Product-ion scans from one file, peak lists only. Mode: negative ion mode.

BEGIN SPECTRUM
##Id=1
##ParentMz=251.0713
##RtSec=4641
mass/charge	int
80.9510	20
87.0246	11
148.8654	8
149.8716	6
151.1976	6
155.1326	8
160.9710	18
166.9532	5
181.1570	6
192.8990	10
205.8999	15
207.1967	100
208.2124	29
209.0629	24
214.8766	26
219.2088	13
221.1591	5
222.1353	10
223.0009	82
224.2009	14
233.0341	86
235.2038	10
END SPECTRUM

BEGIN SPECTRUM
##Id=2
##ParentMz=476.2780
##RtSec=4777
mass/charge	int
279.2808	100
END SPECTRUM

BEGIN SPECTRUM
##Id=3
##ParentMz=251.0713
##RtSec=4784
mass/charge	int
141.0389	6
155.1236	4
161.0187	13
175.1135	8
181.0755	14
183.2139	23
195.1791	27
203.2167	7
206.2194	25
207.2353	100
208.1591	5
214.9831	71
221.0966	5
222.2500	6
223.2309	40
224.1065	8
233.0530	45
END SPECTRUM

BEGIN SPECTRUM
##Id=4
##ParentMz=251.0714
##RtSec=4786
mass/charge	int
94.9042	7
96.9794	41
145.1309	17
149.0950	13
153.1033	11
179.0847	16
191.0289	26
204.9387	23
207.1233	100
208.0221	30
212.7794	12
214.9120	71
218.1184	5
221.2116	20
222.0150	9
223.1381	35
224.0056	5
233.2203	51
END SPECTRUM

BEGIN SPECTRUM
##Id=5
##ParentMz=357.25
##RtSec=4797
mass/charge	int
201.1261	2
245.0486	2
271.2682	3
285.2889	2
313.1754	4
323.3255	13
339.2479	100
341.2753	16
END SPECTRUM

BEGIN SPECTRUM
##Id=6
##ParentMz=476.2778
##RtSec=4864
mass/charge	int
279.2348	100
END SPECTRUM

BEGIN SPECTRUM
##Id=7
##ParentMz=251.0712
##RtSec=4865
mass/charge	int
97.0364	2
98.8844	1
110.8528	4
130.0056	4
136.9682	3
155.1439	2
181.1979	3
190.9299	11
192.1338	2
193.1258	8
194.1896	6
207.0170	34
207.9434	14
209.1854	60
215.0560	31
215.7910	3
222.0467	9
223.0543	22
223.9717	9
233.0791	35
235.0965	5
251.0700	100
END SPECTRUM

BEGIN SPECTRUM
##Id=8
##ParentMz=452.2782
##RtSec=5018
mass/charge	int
214.1265	3
255.2599	100
END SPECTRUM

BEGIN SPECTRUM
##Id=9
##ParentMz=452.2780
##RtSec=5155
mass/charge	int
195.9607	2
255.2666	100
END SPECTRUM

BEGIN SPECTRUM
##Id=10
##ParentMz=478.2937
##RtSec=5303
mass/charge	int
281.2953	100
END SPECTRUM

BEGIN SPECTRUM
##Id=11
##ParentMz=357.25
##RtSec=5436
mass/charge	int
201.1240	2
229.1513	4
243.0059	3
257.1913	4
263.3290	3
285.1953	7
297.2217	4
299.2926	6
315.3354	5
323.3279	4
329.0337	4
339.2465	100
341.2993	16
END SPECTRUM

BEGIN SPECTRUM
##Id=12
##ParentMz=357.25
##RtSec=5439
mass/charge	int
184.9977	2
199.1497	5
201.0612	3
215.1317	4
217.1555	3
229.2814	4
243.1668	3
257.1436	3
263.1727	3
271.3391	3
285.2171	3
321.2769	3
339.2570	100
341.2990	22
END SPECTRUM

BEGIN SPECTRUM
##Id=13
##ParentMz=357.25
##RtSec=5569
mass/charge	int
173.1982	2
185.1061	3
186.9266	2
201.1806	3
215.1653	5
229.1725	2
231.1070	3
241.1727	2
243.2923	3
257.2411	7
263.1198	2
271.1489	4
283.2774	4
285.3227	3
297.2118	6
299.2293	8
313.1515	2
315.2947	7
321.3721	3
323.3635	7
339.2549	100
341.1971	26
END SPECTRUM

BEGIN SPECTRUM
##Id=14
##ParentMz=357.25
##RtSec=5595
mass/charge	int
171.0329	3
184.9769	2
201.0828	2
203.1016	2
215.0031	3
229.1774	4
257.1176	4
271.2311	5
273.2853	4
295.3035	2
297.1985	6
299.3564	3
313.2553	3
321.2280	4
323.2419	7
339.2474	100
339.8649	2
341.3890	24
END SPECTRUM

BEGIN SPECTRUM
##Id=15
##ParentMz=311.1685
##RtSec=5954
mass/charge	int
169.9173	5
183.0074	100
184.0650	17
197.0346	23
198.1958	6
199.0171	3
211.0642	3
212.0734	5
221.1758	2
239.0916	8
247.2517	7
249.2748	10
275.0966	5
283.1552	3
293.2440	50
END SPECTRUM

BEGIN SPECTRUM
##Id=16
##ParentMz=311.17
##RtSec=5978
mass/charge	int
113.0365	2
183.0070	100
184.0826	16
185.0280	3
196.9489	13
198.0033	6
210.9552	6
212.0624	5
225.9893	4
239.2691	8
240.1384	3
247.1397	10
249.1724	8
267.2744	17
293.2498	34
311.1655	11
END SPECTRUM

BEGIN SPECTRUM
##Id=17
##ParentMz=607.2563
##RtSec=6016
mass/charge	int
531.3708	100
553.4744	2
563.1323	2
575.2275	82
END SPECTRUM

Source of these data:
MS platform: LTQ-FT
